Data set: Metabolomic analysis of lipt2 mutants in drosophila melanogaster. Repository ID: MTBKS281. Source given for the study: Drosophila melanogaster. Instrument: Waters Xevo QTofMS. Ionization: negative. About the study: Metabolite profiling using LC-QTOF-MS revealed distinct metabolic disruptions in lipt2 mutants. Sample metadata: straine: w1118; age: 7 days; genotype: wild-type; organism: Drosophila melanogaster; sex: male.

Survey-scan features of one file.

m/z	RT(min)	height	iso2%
118.921	0.22	3.6e1	-
142.976	0.25	6.3e1	-
116.972	0.58	3.8e1	-
132.948	0.58	3.7e1	-
127.002	0.60	1.6e2	-
336.970	0.61	1.6e2	-
142.975	0.61	1.4e2	-
598.952	0.61	3.6e1	-
141.017	0.63	1.3e3	-
156.991	0.63	1.2e3	9
59.016	0.63	2.2e2	-
336.972	0.63	1.6e2	-
238.996	0.63	1.5e2	-
434.953	0.63	1.2e2	-
418.976	0.63	1.2e2	-
352.950	0.63	1.0e2	-
320.997	0.63	9.3e1	-
532.926	0.63	7.9e1	-
254.968	0.63	7.4e1	-
223.021	0.63	7.0e1	-
516.955	0.63	6.6e1	-
450.920	0.63	6.5e1	-
630.903	0.63	5.7e1	-
436.937	0.63	4.9e1	-
518.936	0.63	4.1e1	-
500.982	0.63	3.8e1	-
646.883	0.63	3.6e1	-
696.933	0.63	3.2e1	-
434.946	0.64	1.2e2	-
616.902	0.64	4.5e1	-
548.896	0.64	3.2e1	-
712.916	0.64	3.1e1	-
271.084	0.65	8.8e1	-
173.105	0.66	3.2e2	-
255.106	0.66	6.9e1	-
252.045	0.66	6.9e1	-
299.008	0.66	5.7e1	-
396.982	0.66	4.2e1	-
131.085	0.66	3.5e1	-
334.034	0.66	3.5e1	-
236.066	0.67	1.4e2	-
252.039	0.67	6.7e1	-
201.027	0.68	2.8e2	-
202.027	0.68	5.8e1	-
187.012	0.68	3.8e1	-
222.045	0.68	3.3e1	-
347.087	0.70	8.3e1	-
331.117	0.70	5.8e1	-
203.023	0.70	4.9e1	-
187.008	0.70	4.0e1	-
154.062	0.71	9.5e2	-
152.083	0.72	1.1e2	-
88.041	0.74	2.6e2	-
74.026	0.74	3.7e1	-
249.023	0.75	1.7e2	-
104.036	0.75	1.3e2	-
127.051	0.75	6.0e1	-
124.007	0.77	2.0e3	7
214.049	0.77	5.2e2	-
339.065	0.77	7.5e1	-
284.102	0.77	6.2e1	-
146.070	0.77	5.8e1	-
304.071	0.78	2.9e2	-
325.126	0.78	2.4e2	-
268.105	0.78	1.7e2	-
394.114	0.78	6.7e1	-
298.117	0.78	6.7e1	-
285.110	0.78	4.4e1	-
179.056	0.79	1.8e3	-
215.034	0.79	5.7e2	-
101.025	0.79	3.8e2	-
89.025	0.79	3.7e2	-
71.015	0.79	3.2e2	-
113.025	0.79	2.4e2	-
217.032	0.79	2.1e2	-
119.036	0.79	1.9e2	-
239.079	0.79	1.7e2	-
143.035	0.79	1.6e2	-
118.050	0.79	9.9e1	-
181.072	0.79	6.9e1	-
359.122	0.79	5.6e1	-
149.043	0.79	4.8e1	-
164.039	0.80	1.6e2	-
556.163	0.81	7.9e1	-
376.102	0.82	2.4e3	-
161.046	0.82	2.9e2	-
753.207	0.82	2.7e2	-
466.125	0.82	1.6e2	-
718.216	0.84	8.0e2	-
341.109	0.84	5.3e2	-
401.131	0.84	1.5e2	-
114.056	0.85	8.5e2	-
456.174	0.85	1.7e2	-
559.168	0.85	5.2e1	-
387.118	0.85	4.6e1	-
780.272	0.86	7.1e1	-
538.158	0.86	5.4e1	-
848.282	0.86	3.9e1	-
503.162	0.87	3.1e2	-
665.215	0.87	2.9e2	10
563.184	0.87	2.7e2	-
539.142	0.87	2.3e2	-
242.081	0.87	2.0e2	-
168.044	0.87	1.7e2	-
725.235	0.87	1.2e2	-
644.180	0.87	1.2e2	-
549.168	0.87	7.6e1	-
228.064	0.87	3.5e1	-
140.012	0.88	2.8e2	-
701.193	0.88	1.1e2	-
541.128	0.88	6.7e1	-
703.190	0.88	4.9e1	-
215.117	0.89	4.2e1	-
218.037	0.89	3.3e1	-
201.026	0.91	6.7e1	-
116.072	0.91	5.9e1	-
127.001	1.01	3.8e1	-
152.084	1.06	3.1e2	-
141.017	1.06	1.5e2	-
148.044	1.08	7.1e1	-
70.949	1.12	3.8e1	-
156.991	1.14	2.6e2	-
217.005	1.17	8.0e1	-
118.922	1.26	5.0e1	-
140.010	1.42	3.8e1	-
180.066	1.50	6.1e1	-
168.044	1.51	1.5e2	-
242.079	1.51	1.2e2	-
140.012	1.55	2.1e2	-
127.003	1.63	3.9e1	-
217.003	1.65	6.5e1	-
118.922	1.75	3.6e1	-
130.088	1.77	8.4e1	-
333.060	1.84	8.6e1	-
146.046	1.88	1.2e3	-
132.030	1.88	9.4e1	-
333.055	1.88	7.7e1	-
102.056	1.88	6.0e1	-
128.035	1.89	1.7e2	-
130.086	1.93	3.8e1	-
258.040	1.96	4.5e1	-
217.004	2.20	6.4e1	-
142.975	2.25	6.0e1	-
127.002	2.26	4.1e1	-
118.919	2.28	4.2e1	-
118.923	2.33	4.0e1	-
217.001	2.55	5.7e1	-
89.025	2.64	3.3e1	-
195.050	2.66	6.3e2	4
399.097	2.66	4.3e1	-
526.827	2.67	4.8e1	-
314.901	2.67	3.4e1	-
96.969	2.68	2.0e3	1
194.945	2.68	1.1e3	-
176.935	2.68	8.2e2	-
292.922	2.68	3.2e2	-
78.960	2.68	2.5e2	-
330.879	2.68	1.2e2	-
232.903	2.68	1.2e2	-
134.944	2.68	7.6e1	-
118.919	2.68	5.0e1	-
624.805	2.68	3.6e1	-
132.946	2.69	2.0e2	-
428.859	2.69	8.3e1	-
134.894	2.69	7.3e1	46
193.034	2.70	2.4e2	-
196.056	2.70	6.1e1	-
226.996	2.71	3.5e2	42
173.008	2.71	8.7e1	-
191.020	2.71	5.2e1	-
99.010	2.71	4.7e1	-
129.020	2.71	4.1e1	-
170.900	2.73	5.1e1	-
217.048	2.73	4.4e1	-
208.986	2.73	4.4e1	-
170.904	2.74	4.5e1	-
70.948	2.76	9.0e1	-
72.945	2.76	5.8e1	-
200.097	2.76	3.3e1	-
183.015	2.82	5.2e2	-
167.021	2.83	2.2e2	-
259.022	2.93	7.1e2	-
226.997	2.93	4.1e1	-
356.998	2.94	6.2e1	-
557.015	2.94	5.2e1	-
217.006	2.98	4.1e1	-
99.008	3.02	7.1e1	-
112.987	3.02	4.7e1	-
217.004	3.03	4.9e1	-
142.975	3.07	6.4e1	-
141.017	3.09	1.3e2	-
156.991	3.11	2.3e2	12
127.003	3.11	3.6e1	-
289.034	3.23	1.3e2	-
217.008	3.23	4.8e1	-
259.022	3.26	3.6e2	-
118.921	3.31	3.6e1	-
217.050	3.32	4.3e1	-
171.005	3.33	4.3e3	2
343.020	3.33	1.7e3	-
